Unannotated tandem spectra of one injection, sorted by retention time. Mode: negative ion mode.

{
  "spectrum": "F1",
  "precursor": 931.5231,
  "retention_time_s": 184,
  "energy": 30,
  "ions": [[436.284,10000],[641.503,418],[895.538,1580],[931.523,1633]]
}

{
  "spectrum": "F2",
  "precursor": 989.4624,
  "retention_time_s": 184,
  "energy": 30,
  "ions": [[436.281,994],[465.315,354],[480.306,648],[494.235,365],[931.629,451],[953.492,4561],[989.467,10000]]
}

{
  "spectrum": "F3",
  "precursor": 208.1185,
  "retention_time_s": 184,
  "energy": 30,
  "ions": [[59.016,10000]]
}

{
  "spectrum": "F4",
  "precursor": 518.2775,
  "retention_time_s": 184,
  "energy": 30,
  "ions": [[436.281,10000],[466.329,765],[518.278,5176]]
}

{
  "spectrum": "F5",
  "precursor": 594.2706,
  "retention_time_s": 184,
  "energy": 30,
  "ions": [[71.015,484],[283.264,2815],[508.341,10000],[520.378,2335],[534.251,4045]]
}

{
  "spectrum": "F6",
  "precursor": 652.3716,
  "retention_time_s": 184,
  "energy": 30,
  "ions": [[218.107,4187],[236.114,1687],[297.225,6309],[341.213,10000],[499.245,3679],[508.346,5566],[533.300,1689],[534.254,2959],[592.237,2225],[602.329,2020]]
}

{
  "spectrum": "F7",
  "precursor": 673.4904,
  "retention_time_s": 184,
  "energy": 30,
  "ions": [[140.012,119],[673.497,10000]]
}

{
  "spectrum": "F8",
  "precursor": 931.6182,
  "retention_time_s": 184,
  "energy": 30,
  "ions": [[436.286,10000],[931.621,1603]]
}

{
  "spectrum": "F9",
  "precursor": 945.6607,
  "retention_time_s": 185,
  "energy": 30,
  "ions": [[436.283,10000],[945.674,1543]]
}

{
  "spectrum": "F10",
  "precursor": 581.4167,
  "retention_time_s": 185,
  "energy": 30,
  "ions": [[71.014,473],[281.247,952],[282.253,1877],[480.321,539],[494.357,891],[495.362,10000],[506.327,1120],[507.328,9058],[521.280,642]]
}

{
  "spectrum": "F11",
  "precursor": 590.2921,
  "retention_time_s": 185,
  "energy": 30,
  "ions": [[283.266,3391],[508.330,4424],[508.344,10000],[518.266,1793],[530.279,3545]]
}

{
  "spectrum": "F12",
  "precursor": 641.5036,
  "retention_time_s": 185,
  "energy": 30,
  "ions": [[124.016,118],[639.459,51],[641.506,10000]]
}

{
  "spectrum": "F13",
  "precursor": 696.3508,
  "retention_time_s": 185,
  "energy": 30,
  "ions": [[201.023,10000],[397.242,869],[562.264,1448],[562.305,5063],[641.509,9756],[641.560,442]]
}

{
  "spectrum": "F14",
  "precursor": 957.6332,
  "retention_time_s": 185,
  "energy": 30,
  "ions": [[201.034,445],[434.261,898],[436.280,10000],[462.305,1011],[897.539,1409],[957.643,2910]]
}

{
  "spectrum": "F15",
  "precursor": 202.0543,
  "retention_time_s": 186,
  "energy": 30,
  "ions": [[59.015,10000],[60.017,938]]
}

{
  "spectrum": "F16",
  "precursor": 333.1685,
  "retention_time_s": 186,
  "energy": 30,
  "ions": [[41.016,1802],[41.998,10000],[52.019,2465],[112.089,8940],[134.987,1869],[155.088,2003],[208.118,1740]]
}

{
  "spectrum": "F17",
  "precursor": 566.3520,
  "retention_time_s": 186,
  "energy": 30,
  "ions": [[71.014,828],[255.233,3057],[480.312,7031],[492.344,10000]]
}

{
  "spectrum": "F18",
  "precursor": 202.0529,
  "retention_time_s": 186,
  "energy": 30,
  "ions": [[59.014,10000],[60.017,1156]]
}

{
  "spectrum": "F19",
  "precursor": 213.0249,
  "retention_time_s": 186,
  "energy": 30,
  "ions": [[59.015,2197],[71.014,10000]]
}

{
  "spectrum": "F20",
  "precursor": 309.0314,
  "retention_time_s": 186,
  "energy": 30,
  "ions": [[120.046,590],[122.062,435],[138.057,10000],[150.055,2133],[168.065,9365],[200.056,1226],[202.054,1304]]
}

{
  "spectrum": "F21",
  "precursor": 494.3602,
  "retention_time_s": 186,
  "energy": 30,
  "ions": [[78.959,103],[168.044,78],[255.233,98],[283.263,87],[297.279,81],[405.277,205],[423.280,85],[480.315,63],[492.786,67],[494.363,10000]]
}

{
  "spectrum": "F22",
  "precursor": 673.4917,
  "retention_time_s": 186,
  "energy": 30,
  "ions": [[140.013,172],[494.362,855],[673.495,10000]]
}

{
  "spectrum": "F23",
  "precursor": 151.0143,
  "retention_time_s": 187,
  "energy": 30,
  "ions": [[59.014,10000],[61.995,4392]]
}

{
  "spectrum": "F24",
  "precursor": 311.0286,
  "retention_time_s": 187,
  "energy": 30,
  "ions": [[61.991,602],[71.012,515],[94.064,494],[122.067,1069],[138.057,4863],[140.059,482],[150.056,1373],[168.066,10000],[200.061,1802],[202.053,1086]]
}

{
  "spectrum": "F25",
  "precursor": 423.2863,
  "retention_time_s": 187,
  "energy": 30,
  "ions": [[78.958,3655],[423.292,10000]]
}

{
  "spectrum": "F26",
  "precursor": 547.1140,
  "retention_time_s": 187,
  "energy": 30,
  "ions": [[138.055,441],[168.065,1320],[202.053,1904],[246.044,2017],[273.053,1062],[494.372,476],[495.367,10000],[497.375,478]]
}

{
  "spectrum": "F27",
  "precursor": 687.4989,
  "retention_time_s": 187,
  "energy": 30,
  "ions": [[255.235,2537],[480.313,7446],[577.353,321],[687.509,10000]]
}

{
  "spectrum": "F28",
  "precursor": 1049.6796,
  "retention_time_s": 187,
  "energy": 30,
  "ions": [[466.325,418],[480.311,2998],[540.364,1144],[554.349,10000],[568.395,1143],[975.664,425],[1049.690,679]]
}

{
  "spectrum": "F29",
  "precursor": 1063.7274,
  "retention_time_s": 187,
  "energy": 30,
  "ions": [[480.309,2404],[494.364,1532],[554.347,10000],[568.399,6943],[989.710,769],[1063.739,1141]]
}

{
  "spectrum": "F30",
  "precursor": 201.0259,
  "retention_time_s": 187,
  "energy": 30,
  "ions": [[59.015,10000]]
}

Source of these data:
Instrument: ABI Sciex 6600 TripleTOF
This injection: run type: pooled QC; method: HILIC, negative mode; sample source: holobiont; material: Holobiont; chromatography: HILIC; ACQUITY UPLC BEH Amide (100 x 2.1mm,1.7um)
Dataset: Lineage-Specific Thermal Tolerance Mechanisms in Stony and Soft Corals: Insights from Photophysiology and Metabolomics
